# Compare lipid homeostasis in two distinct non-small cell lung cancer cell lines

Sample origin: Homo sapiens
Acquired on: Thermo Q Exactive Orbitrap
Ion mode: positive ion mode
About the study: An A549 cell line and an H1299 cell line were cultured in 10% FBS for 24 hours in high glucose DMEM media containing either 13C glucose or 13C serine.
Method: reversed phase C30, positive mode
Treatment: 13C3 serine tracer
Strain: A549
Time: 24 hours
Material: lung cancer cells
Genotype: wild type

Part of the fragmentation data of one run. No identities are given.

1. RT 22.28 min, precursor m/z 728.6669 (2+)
95.0855 (51), 105.0696 (301), 117.0699 (96), 122.0962 (74), 131.0855 (184), 145.1012 (69), 355.2996 (124), 367.2979 (43), 382.3868 (55), 384.3252 (999), 386.3404 (292), 401.3524 (410), 647.6306 (69), 665.5995 (75)

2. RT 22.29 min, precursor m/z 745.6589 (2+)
60.0809 (140), 105.0699 (473), 106.0731 (109), 117.0698 (121), 131.0854 (200), 355.2974 (98), 384.3256 (999), 385.3291 (371), 386.3412 (390), 387.3445 (455), 401.3529 (560), 402.3561 (161), 404.3701 (142), 665.5952 (171)

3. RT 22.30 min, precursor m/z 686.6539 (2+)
105.0698 (725), 106.0733 (126), 117.0699 (104), 122.0965 (105), 131.0857 (132), 356.3026 (63), 384.3258 (408), 385.3289 (580), 386.3411 (868), 387.3446 (999), 401.3529 (102), 402.3550 (169), 403.3672 (135), 404.3719 (172)

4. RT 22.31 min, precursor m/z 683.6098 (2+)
100.1120 (657), 101.1153 (238), 105.0699 (321), 117.0697 (171), 131.0853 (223), 355.2987 (155), 365.3598 (214), 366.3628 (183), 381.3835 (440), 382.3865 (940), 383.3900 (635), 384.3257 (999), 401.3519 (312), 647.6350 (947)

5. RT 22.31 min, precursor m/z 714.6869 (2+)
105.0697 (496), 117.0697 (34), 122.0963 (43), 131.0856 (29), 384.3264 (66), 385.3284 (54), 386.3413 (999), 387.3439 (23), 401.3529 (26), 402.3526 (21), 403.3690 (128), 414.3717 (92), 415.3753 (139), 432.4004 (22)

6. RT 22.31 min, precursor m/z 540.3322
88.9657 (778), 93.8666 (789), 101.0598 (999), 107.0885 (882), 132.8803 (799), 133.0641 (886), 317.8040 (951), 483.1751 (825), 485.2639 (824)

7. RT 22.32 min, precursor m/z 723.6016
53.9165 (13), 59.0494 (17), 59.0603 (21), 91.9321 (14), 91.9916 (23), 215.1412 (13), 253.0252 (15), 541.9286 (18), 723.6002 (999)

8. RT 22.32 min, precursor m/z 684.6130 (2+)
100.1119 (350), 105.0699 (593), 117.0699 (309), 131.0855 (304), 381.3842 (212), 382.3873 (430), 383.3899 (630), 384.3253 (874), 384.3925 (253), 385.3297 (999), 386.3418 (183), 401.3519 (250), 402.3545 (324), 648.6373 (612)

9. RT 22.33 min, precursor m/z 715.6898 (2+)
59.0605 (102), 105.0698 (589), 106.0731 (106), 122.0964 (85), 384.3244 (148), 385.3288 (71), 386.3412 (914), 387.3446 (999), 398.3452 (55), 403.3672 (92), 404.3699 (106), 415.3744 (130), 416.3763 (67), 484.2863 (55)

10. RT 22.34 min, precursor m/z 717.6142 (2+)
105.0698 (999), 117.0699 (185), 122.0962 (213), 131.0853 (319), 372.3240 (267), 382.3121 (193), 384.3259 (943), 385.3282 (314), 386.3403 (351), 387.3448 (438), 399.3367 (198), 400.3218 (166), 401.3513 (386), 417.3472 (295)

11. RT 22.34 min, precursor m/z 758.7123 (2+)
58.0652 (82), 74.0964 (823), 89.0037 (46), 105.0699 (439), 117.0697 (99), 131.0854 (151), 355.2992 (99), 384.3262 (832), 386.3415 (264), 401.3527 (386), 414.3728 (999), 431.3997 (158), 695.6431 (92), 762.7783 (54)

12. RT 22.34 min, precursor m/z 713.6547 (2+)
105.0698 (610), 117.0697 (124), 122.0960 (96), 131.0854 (134), 173.1321 (51), 355.2966 (59), 384.3255 (556), 386.3416 (219), 387.3455 (64), 401.3523 (163), 412.3600 (71), 414.3722 (999), 431.3978 (113), 706.0098 (49)

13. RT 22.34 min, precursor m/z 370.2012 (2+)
70.0651 (39), 84.0808 (94), 86.0601 (41), 110.0963 (19), 133.0647 (29), 155.2435 (17), 178.2303 (21), 198.1855 (39), 199.1878 (50), 203.5077 (20), 246.3983 (22), 328.1545 (118), 352.1920 (26), 370.2008 (999)

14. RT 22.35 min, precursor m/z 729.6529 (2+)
105.0698 (603), 117.0696 (260), 131.0856 (343), 145.1011 (82), 159.1166 (78), 355.2980 (175), 384.3258 (999), 385.3307 (258), 386.3406 (404), 387.3437 (101), 401.3519 (451), 402.3542 (152), 412.3573 (614), 429.3848 (214)

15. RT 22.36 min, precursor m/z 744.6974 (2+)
59.0605 (92), 60.0810 (169), 105.0698 (483), 117.0699 (88), 122.0963 (71), 131.0856 (117), 355.2998 (111), 384.3254 (706), 386.3413 (999), 399.3353 (54), 401.3528 (340), 403.3672 (275), 417.3462 (49), 667.6106 (78)

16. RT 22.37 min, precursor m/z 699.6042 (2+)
105.0699 (738), 117.0698 (183), 122.0963 (133), 131.0856 (225), 355.2991 (109), 382.3102 (355), 384.3256 (999), 399.3358 (253), 400.3132 (101), 400.3573 (235), 401.3529 (408), 417.3468 (170), 663.5844 (161), 678.1921 (87)

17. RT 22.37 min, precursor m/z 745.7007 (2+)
60.0809 (121), 105.0698 (520), 106.0732 (111), 117.0701 (145), 122.0965 (120), 131.0854 (223), 355.3004 (179), 384.3256 (999), 385.3285 (343), 386.3411 (389), 387.3442 (441), 401.3525 (486), 402.3562 (176), 404.3700 (148)

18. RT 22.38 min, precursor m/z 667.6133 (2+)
100.1120 (606), 101.1150 (154), 105.0698 (999), 117.0698 (146), 117.1388 (128), 131.0857 (167), 381.3836 (176), 382.3864 (345), 383.3935 (381), 384.3269 (430), 384.4025 (428), 385.4066 (253), 386.3412 (958), 649.6509 (515)

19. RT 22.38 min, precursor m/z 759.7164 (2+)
58.0653 (39), 59.0606 (999), 74.0964 (464), 105.0699 (167), 328.9679 (44), 356.3017 (48), 384.3249 (166), 385.3294 (180), 401.3510 (134), 402.3535 (82), 414.3740 (209), 415.3759 (243), 432.4019 (44), 696.6464 (72)

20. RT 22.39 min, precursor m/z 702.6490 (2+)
105.0698 (454), 106.0729 (86), 117.0698 (221), 122.0964 (70), 131.0855 (320), 145.1011 (117), 355.2995 (127), 356.3022 (154), 358.3098 (204), 384.3257 (798), 385.3291 (999), 401.3521 (306), 402.3554 (365), 666.5993 (119)

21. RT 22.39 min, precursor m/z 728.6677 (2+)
100.1121 (49), 105.0698 (340), 117.0700 (133), 122.0963 (76), 131.0857 (167), 145.1014 (66), 355.2986 (127), 367.2998 (68), 382.3858 (72), 384.3255 (999), 386.3421 (350), 401.3512 (504), 403.3692 (64), 665.5969 (78)

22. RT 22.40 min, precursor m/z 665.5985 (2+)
55.0544 (25), 83.0855 (49), 100.1120 (969), 105.0698 (27), 117.1385 (185), 131.0856 (18), 364.3574 (240), 366.3728 (271), 381.3835 (980), 383.3992 (999), 384.3252 (37), 618.8842 (17), 629.6349 (20), 647.6440 (673)

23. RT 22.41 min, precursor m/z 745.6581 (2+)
60.0809 (151), 105.0698 (574), 117.0697 (147), 131.0860 (213), 355.2998 (111), 384.3256 (999), 385.3296 (320), 386.3414 (457), 387.3448 (571), 401.3529 (640), 402.3567 (124), 403.3685 (83), 404.3740 (94), 665.5938 (164)

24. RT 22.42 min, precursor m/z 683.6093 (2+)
100.1120 (678), 101.1152 (178), 105.0698 (339), 117.0696 (164), 131.0854 (213), 364.3556 (126), 365.3602 (228), 366.3632 (149), 381.3838 (471), 382.3867 (991), 383.3897 (650), 384.3251 (958), 401.3517 (318), 647.6353 (999)

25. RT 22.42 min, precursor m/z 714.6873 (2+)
58.0653 (17), 105.0698 (520), 117.0697 (33), 122.0965 (67), 131.0856 (30), 358.3087 (19), 384.3244 (76), 385.3289 (62), 386.3412 (999), 401.3513 (19), 403.3692 (151), 414.3718 (96), 415.3746 (120), 432.4057 (25)

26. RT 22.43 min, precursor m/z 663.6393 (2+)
57.0700 (61), 100.1118 (552), 117.1380 (125), 327.0765 (80), 364.3546 (311), 381.3839 (999), 383.1397 (98), 439.2037 (318), 485.0498 (76), 495.2656 (657), 551.3307 (285), 645.6302 (294), 677.5245 (64), 686.4203 (62)

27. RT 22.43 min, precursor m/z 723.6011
56.0183 (10), 59.0494 (21), 59.0606 (25), 84.9480 (14), 91.9917 (19), 145.8294 (16), 355.7614 (16), 356.2570 (15), 714.0903 (14), 723.6000 (999)

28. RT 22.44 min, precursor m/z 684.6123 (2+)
100.1120 (445), 105.0697 (567), 117.0698 (313), 131.0852 (398), 145.1012 (193), 356.3037 (193), 382.3862 (504), 383.3895 (512), 384.3263 (785), 384.3899 (305), 385.3287 (999), 401.3550 (270), 402.3562 (372), 648.6387 (604)

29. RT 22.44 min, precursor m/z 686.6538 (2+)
105.0698 (879), 106.0731 (163), 117.0698 (140), 122.0961 (94), 131.0854 (165), 356.3031 (97), 384.3253 (384), 385.3288 (467), 386.3410 (890), 387.3443 (999), 401.3517 (97), 402.3557 (158), 403.3677 (126), 404.3713 (167)

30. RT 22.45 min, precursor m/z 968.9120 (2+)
105.0698 (450), 117.0698 (102), 122.0961 (47), 131.0855 (166), 355.2993 (128), 367.2980 (51), 384.3254 (705), 385.3290 (184), 386.3411 (999), 387.3450 (95), 401.3525 (317), 402.3546 (91), 403.3676 (245), 667.6121 (95)
